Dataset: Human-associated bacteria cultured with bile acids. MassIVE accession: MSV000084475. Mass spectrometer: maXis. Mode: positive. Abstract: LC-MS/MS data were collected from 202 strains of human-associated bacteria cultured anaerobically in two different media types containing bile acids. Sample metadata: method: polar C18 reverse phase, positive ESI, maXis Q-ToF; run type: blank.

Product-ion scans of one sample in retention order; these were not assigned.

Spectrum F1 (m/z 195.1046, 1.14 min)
82.9440 (6)  107.0490 (100)  113.9684 (6)  121.9637 (7)  124.0341 (8)  126.9571 (6)  128.9421 (9)  130.0290 (4)  135.0442 (65)  136.0497 (6)  136.9216 (5)  142.9627 (5)  143.9932 (5)  154.0732 (4)  158.9195 (8)  168.9250 (3)  172.9156 (9)  176.8824 (7)  184.9384 (7)  188.9241 (11)  192.9812 (7)

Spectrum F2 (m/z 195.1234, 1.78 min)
82.0354 (4)  84.9610 (16)  90.9029 (5)  90.9419 (7)  91.0541 (7)  107.0482 (69)  108.0519 (11)  126.9520 (7)  131.9946 (10)  133.9407 (7)  135.0446 (100)  136.9324 (10)  145.0250 (6)  146.9904 (10)  150.9098 (5)  152.9286 (7)  154.9437 (6)  170.9189 (8)  172.9462 (7)  187.0046 (9)  195.1247 (8)

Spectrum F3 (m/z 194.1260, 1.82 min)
84.9414 (7)  89.0583 (9)  90.9044 (6)  92.9009 (6)  107.0497 (41)  108.0529 (5)  110.0360 (5)  118.9443 (8)  129.9991 (6)  134.9389 (6)  135.0428 (100)  137.0507 (6)  153.0198 (8)  157.9870 (4)  168.9247 (10)  170.8362 (6)  170.9305 (4)  178.0419 (6)  178.9193 (7)  186.9371 (8)  188.9234 (7)  190.9600 (6)

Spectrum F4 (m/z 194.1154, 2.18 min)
90.9052 (6)  93.0725 (7)  105.0678 (13)  107.0489 (100)  107.9060 (9)  108.0526 (13)  117.0358 (8)  118.9177 (6)  119.9522 (9)  132.9496 (7)  135.0458 (60)  136.0486 (24)  136.9302 (13)  141.0001 (7)  150.9109 (6)  154.9433 (8)  162.9237 (8)  165.0966 (8)  180.9088 (8)  186.9316 (8)  194.1154 (12)

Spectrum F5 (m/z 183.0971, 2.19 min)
84.9580 (5)  87.9487 (6)  88.9084 (5)  88.9319 (7)  90.9490 (7)  95.9738 (18)  97.9324 (6)  97.9687 (100)  100.9322 (11)  102.0864 (8)  111.9690 (7)  112.9556 (27)  113.9622 (24)  128.9388 (12)  131.9737 (11)  136.9293 (8)  136.9529 (12)  141.9575 (26)  156.0796 (6)  157.0708 (5)  160.0309 (8)  160.9149 (6)  160.9709 (18)  183.0942 (6)

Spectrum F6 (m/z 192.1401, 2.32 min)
79.0520 (3)  80.9464 (9)  91.0552 (6)  95.0499 (7)  105.0687 (12)  107.0472 (22)  107.9289 (3)  108.0519 (3)  114.9575 (9)  135.0437 (100)  136.0468 (7)  150.9806 (4)  152.9017 (6)  158.0691 (6)  164.0630 (7)  172.7920 (7)  178.9250 (9)  188.9252 (6)

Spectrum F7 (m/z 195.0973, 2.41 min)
98.0600 (12)  107.0481 (42)  118.9422 (8)  123.0234 (9)  133.0154 (7)  135.0425 (100)  135.0656 (7)  136.0469 (15)  138.9636 (6)  149.9650 (8)  152.9026 (5)  170.9104 (6)  177.9042 (7)  180.9119 (6)

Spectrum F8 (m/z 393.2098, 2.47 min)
89.0719 (9)  97.9695 (7)  98.0659 (10)  120.0816 (9)  170.8881 (9)  173.9417 (7)  174.8956 (9)  189.9585 (6)  193.0876 (8)  196.1157 (9)  209.0817 (10)  212.9285 (10)  224.9996 (13)  227.0202 (7)  228.1663 (6)  232.0375 (9)  238.8824 (8)  249.0916 (8)  251.9908 (8)  256.9059 (5)  257.0803 (7)  266.9289 (9)  267.1173 (7)  282.8816 (9)  290.9313 (10)  302.9021 (7)  307.1371 (6)  308.8824 (10)  316.9049 (6)  330.8786 (6)  331.9844 (7)  334.9819 (7)  356.9831 (7)  358.4418 (7)  373.2280 (6)  393.2090 (100)

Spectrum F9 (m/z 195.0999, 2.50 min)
84.9598 (5)  98.0591 (5)  98.9873 (6)  100.0745 (4)  101.9886 (4)  102.9698 (4)  107.0489 (38)  108.0531 (5)  135.0442 (100)  136.0461 (7)  136.1002 (5)  162.9056 (4)  162.9917 (4)  173.0077 (5)  174.9847 (4)  181.9749 (5)  188.9305 (3)

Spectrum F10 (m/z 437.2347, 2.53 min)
84.0439 (5)  85.0258 (4)  86.0972 (6)  90.9012 (5)  90.9751 (4)  110.0682 (3)  115.0835 (4)  142.9742 (4)  149.0707 (6)  155.0322 (5)  164.9243 (5)  179.0900 (3)  185.1062 (6)  191.0544 (4)  221.0531 (5)  253.0085 (2)  254.8847 (4)  276.8816 (4)  280.1009 (5)  304.8744 (5)  304.9815 (4)  313.1799 (4)  314.9601 (3)  335.7450 (2)  336.2013 (3)  337.0431 (4)  359.0078 (3)  373.2578 (3)  376.8130 (5)  393.1783 (5)  417.0838 (4)  437.2344 (100)

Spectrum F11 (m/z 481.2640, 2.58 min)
82.9435 (7)  86.0034 (7)  129.1025 (10)  142.0567 (9)  157.0837 (7)  164.0897 (8)  180.9311 (10)  191.0211 (7)  198.0293 (8)  207.0072 (9)  207.8583 (13)  216.0918 (6)  218.9210 (9)  245.1343 (6)  261.1409 (10)  274.0016 (10)  299.8641 (9)  300.0576 (4)  302.7954 (8)  308.9683 (7)  327.0699 (12)  342.2135 (8)  359.8597 (6)  383.8930 (7)  386.8196 (8)  392.0253 (6)  402.8193 (6)  412.9614 (5)  414.8551 (4)  458.3039 (11)  464.1582 (12)  467.8648 (4)  481.2577 (100)

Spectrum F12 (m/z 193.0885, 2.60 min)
80.9432 (8)  84.9571 (5)  98.0620 (7)  107.0488 (76)  116.9669 (8)  118.9153 (7)  135.0440 (100)  136.0490 (22)  150.9286 (7)  177.0621 (7)  186.9385 (7)  188.9288 (6)

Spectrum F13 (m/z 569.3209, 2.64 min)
122.0251 (33)  125.0359 (67)  126.0555 (58)  140.0550 (32)  148.9924 (82)  197.1578 (47)  204.8931 (35)  219.0575 (56)  226.9138 (72)  227.0039 (76)  249.1569 (49)  262.9966 (54)  305.9681 (46)  309.0173 (35)  346.0223 (46)  356.7743 (32)  399.8608 (53)  422.8370 (31)  426.8625 (50)  429.2130 (65)  501.0212 (100)  553.1902 (51)

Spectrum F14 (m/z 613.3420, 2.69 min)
86.0968 (10)  123.0752 (11)  129.1025 (9)  130.1025 (6)  157.0167 (7)  198.0892 (11)  228.9772 (8)  230.0799 (8)  232.0636 (10)  245.1162 (8)  263.0356 (8)  338.9857 (12)  384.4594 (9)  386.8108 (7)  398.8241 (9)  402.2247 (6)  409.1734 (6)  411.0604 (8)  412.1761 (8)  412.8263 (7)  418.8264 (9)  424.8189 (9)  428.9258 (10)  432.8275 (8)  442.9054 (6)  445.2580 (11)  452.7304 (10)  459.3519 (10)  466.9290 (6)  479.2912 (8)  486.0752 (10)  523.3346 (8)  530.2803 (17)  579.7295 (7)  598.3173 (7)  613.3394 (100)

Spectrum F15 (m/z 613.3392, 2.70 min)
197.0889 (6)  205.0081 (9)  219.0000 (5)  220.9343 (7)  232.0757 (8)  245.9834 (9)  250.9240 (7)  287.9616 (7)  288.9911 (5)  316.0994 (5)  316.8353 (5)  320.9887 (10)  324.0943 (9)  344.0268 (7)  354.2277 (8)  364.9419 (7)  369.1142 (6)  385.7371 (9)  392.9701 (10)  419.9559 (7)  432.9408 (5)  433.8304 (7)  453.1386 (7)  460.8221 (5)  462.2699 (7)  464.2626 (5)  468.7723 (13)  476.9814 (6)  479.8279 (10)  494.9303 (5)  506.9773 (6)  535.8297 (10)  547.8716 (7)  588.1915 (8)  611.3661 (8)  613.3421 (100)

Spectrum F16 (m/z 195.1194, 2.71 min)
79.0544 (5)  83.9485 (3)  91.0555 (36)  100.0747 (8)  105.0410 (5)  107.0490 (33)  134.9421 (8)  135.0441 (100)  135.9765 (8)  136.0431 (4)  137.1189 (7)  140.9711 (6)  157.9000 (7)  167.0550 (5)  171.0539 (6)  176.0377 (4)  181.0573 (8)

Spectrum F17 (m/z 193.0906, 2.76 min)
84.9601 (8)  88.0124 (7)  98.9737 (7)  107.0494 (8)  110.9766 (7)  118.9123 (7)  132.9774 (7)  133.0654 (8)  135.0443 (100)  135.1199 (4)  135.1760 (8)  136.0469 (17)  139.9820 (7)  143.0356 (7)  148.0854 (6)  150.9333 (7)  156.9314 (5)  157.0997 (7)

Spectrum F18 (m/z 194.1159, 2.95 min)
77.0379 (4)  81.0700 (3)  106.8847 (4)  107.0498 (27)  118.9456 (3)  122.0892 (5)  125.0293 (4)  135.0435 (100)  136.0465 (4)  138.9476 (4)  152.9506 (4)  153.1031 (4)  185.9286 (4)  194.1171 (13)

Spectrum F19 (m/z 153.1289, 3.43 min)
84.9575 (73)  86.9736 (100)  92.9007 (51)  105.0756 (75)  107.0616 (67)  109.0632 (59)  135.0303 (63)  137.1097 (47)

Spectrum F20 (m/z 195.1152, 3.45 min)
82.9293 (9)  107.0510 (35)  108.0549 (21)  124.0748 (6)  135.0441 (100)  135.0866 (7)  136.0441 (15)  139.0048 (6)  145.9977 (14)  162.0749 (6)  183.9070 (6)

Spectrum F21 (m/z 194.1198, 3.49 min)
77.0399 (7)  97.1003 (7)  105.0696 (5)  107.0486 (78)  108.0562 (8)  110.9388 (5)  114.9152 (5)  135.0430 (100)  149.1145 (7)  150.9392 (9)  154.0748 (6)  194.1195 (20)

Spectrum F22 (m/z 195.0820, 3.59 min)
78.0406 (4)  91.0530 (6)  98.0562 (11)  100.9509 (6)  102.9740 (4)  107.0491 (41)  108.0543 (6)  113.0718 (4)  113.9518 (6)  118.9180 (4)  135.0416 (100)  136.0481 (21)  139.0076 (5)  154.0718 (4)  160.0626 (7)  172.0500 (7)  172.9439 (7)  176.0516 (4)  177.0756 (8)

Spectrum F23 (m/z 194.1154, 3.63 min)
79.0528 (4)  91.0563 (10)  94.0287 (8)  107.0484 (84)  108.0509 (7)  108.9885 (8)  115.0542 (8)  119.9598 (8)  123.9648 (7)  128.0196 (6)  134.0600 (7)  135.0431 (100)  136.0507 (11)  156.8932 (4)  160.9104 (5)  168.9245 (8)

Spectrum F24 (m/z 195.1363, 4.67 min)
82.0669 (6)  91.0564 (9)  103.0564 (5)  105.0697 (5)  107.0489 (26)  107.0851 (7)  113.0581 (5)  122.9468 (8)  131.9220 (5)  131.9496 (7)  135.0430 (100)  136.0464 (12)  142.9443 (6)  143.1010 (3)  152.9487 (4)  167.0178 (3)  174.9753 (13)  188.9259 (5)  193.0918 (6)

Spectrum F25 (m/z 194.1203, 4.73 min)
77.0399 (5)  84.9583 (7)  107.0471 (32)  115.0091 (7)  135.0443 (100)  136.0481 (19)  137.0845 (4)  150.0169 (12)  188.9256 (6)

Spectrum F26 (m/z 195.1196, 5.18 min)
79.0551 (14)  91.0517 (12)  107.0475 (25)  108.0537 (22)  110.0628 (8)  120.0100 (10)  124.9966 (12)  135.0453 (100)  136.9556 (9)  152.9546 (11)  153.0249 (15)  154.9389 (8)  166.8631 (5)  193.1653 (13)

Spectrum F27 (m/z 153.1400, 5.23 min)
100.0736 (6)  116.0602 (11)  119.0582 (10)  121.0844 (10)  124.9915 (13)  147.9861 (13)  153.1394 (100)

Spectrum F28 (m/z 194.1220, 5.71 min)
83.9306 (5)  89.9653 (8)  97.9904 (7)  106.0616 (6)  107.0490 (42)  108.0542 (11)  109.0696 (7)  111.9341 (9)  119.0153 (5)  121.0318 (6)  130.0756 (7)  133.0805 (7)  133.1329 (4)  135.0452 (100)  136.0468 (13)  194.1190 (11)

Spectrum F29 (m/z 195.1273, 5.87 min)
80.9489 (9)  91.0537 (19)  98.9890 (10)  100.9369 (10)  106.9731 (8)  107.0490 (84)  108.0481 (6)  116.9873 (7)  128.8936 (5)  135.0448 (100)  136.0486 (7)  141.9652 (8)  148.8983 (7)

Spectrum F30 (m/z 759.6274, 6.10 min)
86.0955 (15)  90.9745 (9)  128.9520 (7)  130.9855 (5)  136.9323 (10)  140.0670 (21)  155.9669 (12)  158.9596 (10)  184.0730 (100)  185.0742 (25)  197.0773 (6)  206.9699 (11)  216.9334 (10)  224.8755 (8)  232.9060 (6)  264.2664 (6)  330.9193 (10)  336.9206 (6)  343.9941 (9)  347.8601 (9)  348.8863 (9)  352.9158 (8)  354.9029 (12)  362.8550 (6)  368.9225 (9)  378.2065 (7)  414.9242 (9)  417.8971 (5)  435.2583 (8)  440.8647 (10)  468.8193 (9)  486.8260 (10)  492.7729 (7)  543.2207 (11)  626.7646 (6)  699.4922 (6)

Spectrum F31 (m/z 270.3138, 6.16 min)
84.9583 (6)  85.0987 (8)  102.1244 (6)  123.1128 (6)  135.0972 (5)  155.0919 (8)  155.9911 (9)  160.9317 (8)  163.1460 (4)  186.2243 (17)  197.1324 (7)  201.0453 (6)  213.0748 (7)  222.1127 (5)  235.0643 (7)  270.3132 (100)

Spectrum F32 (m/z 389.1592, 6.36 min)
91.0539 (13)  115.0868 (3)  138.9866 (4)  165.0681 (3)  175.0149 (3)  184.8942 (3)  200.8616 (4)  201.0041 (3)  209.0057 (4)  211.0228 (16)  212.0251 (2)  213.0246 (3)  229.0352 (13)  229.0699 (3)  230.0312 (4)  247.0455 (100)  247.1409 (3)  248.0485 (7)  249.0457 (3)  265.0878 (3)  269.0499 (5)  271.0292 (3)  271.0771 (3)  285.8893 (3)  287.0565 (11)  288.0563 (6)  289.0563 (3)  294.2740 (3)  301.0216 (4)  305.0577 (15)  306.0641 (5)  323.0787 (15)  324.0815 (6)  327.0650 (4)  386.2962 (3)  387.1902 (3)

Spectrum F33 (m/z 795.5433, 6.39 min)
80.9462 (8)  84.0793 (11)  100.0956 (11)  132.9917 (9)  158.9682 (27)  172.9859 (14)  184.0746 (20)  185.0759 (11)  186.0831 (10)  189.0098 (10)  200.9490 (7)  204.0785 (8)  215.9698 (10)  226.9469 (11)  236.9115 (9)  264.9275 (17)  338.0232 (8)  350.8251 (9)  353.9220 (7)  384.8561 (8)  389.2287 (11)  390.8724 (8)  394.8792 (8)  408.8637 (9)  437.2079 (11)  454.8612 (7)  604.8271 (9)  627.3523 (7)  668.1956 (10)  682.8300 (7)  692.8629 (7)  703.0004 (7)  707.4308 (7)  719.1028 (9)  735.9708 (10)  795.5447 (100)

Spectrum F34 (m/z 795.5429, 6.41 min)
86.0964 (9)  90.9761 (10)  107.9650 (7)  125.0212 (10)  161.0162 (7)  184.0719 (20)  216.9188 (9)  264.2602 (7)  266.9883 (9)  287.1678 (11)  326.8940 (12)  331.9736 (11)  336.9211 (9)  340.8392 (8)  362.0980 (7)  392.9951 (7)  400.3066 (8)  400.9078 (8)  419.2416 (9)  437.2423 (7)  448.8099 (8)  455.1496 (7)  500.2860 (11)  514.9616 (8)  521.4565 (11)  522.9225 (8)  527.8919 (10)  542.5073 (6)  593.1302 (10)  595.8571 (11)  612.6037 (11)  632.9207 (7)  664.7318 (7)  683.0988 (8)  753.0001 (7)  795.5436 (100)

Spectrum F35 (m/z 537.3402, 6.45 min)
90.9763 (5)  91.0509 (6)  149.0546 (7)  180.9187 (6)  182.8941 (6)  184.8885 (5)  186.0928 (5)  199.0967 (4)  200.9538 (28)  215.0901 (7)  247.0871 (6)  256.2737 (6)  267.1228 (5)  281.1070 (5)  282.2804 (6)  336.9185 (5)  363.1628 (6)  461.2400 (4)  467.1185 (4)  479.2930 (4)  526.7233 (6)  531.7099 (4)  534.3764 (3)  535.4979 (6)  537.3453 (100)

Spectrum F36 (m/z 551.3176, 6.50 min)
83.0644 (9)  97.1034 (6)  123.9687 (7)  128.9528 (7)  179.0664 (11)  184.8938 (6)  186.8954 (6)  192.0477 (4)  193.0427 (8)  201.9576 (9)  209.0770 (9)  264.9248 (5)  268.8644 (5)  275.9597 (6)  301.1362 (6)  306.8280 (6)  307.2069 (6)  309.2812 (6)  311.1484 (7)  317.2035 (5)  320.9475 (7)  403.2440 (4)  404.2491 (4)  413.5008 (5)  425.1931 (9)  433.1198 (7)  439.2135 (7)  444.8513 (11)  460.8342 (6)  505.2450 (4)  528.9684 (5)  549.3533 (4)  551.3166 (100)

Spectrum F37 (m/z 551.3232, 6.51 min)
80.9475 (8)  95.0852 (5)  128.9544 (5)  184.8873 (12)  200.9542 (10)  215.0937 (11)  216.9179 (5)  242.8481 (6)  245.0919 (5)  249.1568 (7)  258.9971 (4)  288.8530 (8)  299.0687 (6)  321.8676 (6)  326.8349 (5)  343.1321 (6)  362.8070 (8)  429.1976 (5)  502.1404 (3)  505.3737 (5)  533.3264 (7)  544.1869 (3)  551.3234 (100)

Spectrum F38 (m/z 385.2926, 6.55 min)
91.0517 (4)  149.0457 (5)  151.0226 (4)  167.0576 (6)  184.8897 (2)  202.9038 (2)  207.0349 (41)  208.0406 (4)  209.0186 (3)  223.0636 (33)  224.0673 (3)  225.0421 (97)  227.0166 (3)  248.9855 (2)  261.1404 (3)  264.2692 (4)  265.0342 (4)  268.9765 (2)  281.0512 (16)  285.0149 (7)  299.0602 (34)  314.0527 (3)  355.0683 (3)  383.2740 (7)  385.2942 (100)

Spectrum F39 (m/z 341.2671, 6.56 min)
79.0552 (4)  121.1008 (9)  147.1132 (6)  151.1483 (8)  171.0440 (6)  184.0743 (5)  240.2334 (3)  268.0049 (6)  295.1658 (7)  341.2662 (100)

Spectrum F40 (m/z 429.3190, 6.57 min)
90.9772 (27)  100.0753 (3)  121.0272 (2)  158.9644 (11)  178.0641 (3)  184.8922 (2)  185.8912 (3)  197.0805 (3)  205.1224 (3)  220.1383 (2)  220.9157 (2)  226.9509 (2)  227.9539 (2)  325.1522 (3)  328.9270 (2)  336.1376 (3)  371.2736 (2)  409.1154 (2)  427.3033 (3)  429.3201 (100)
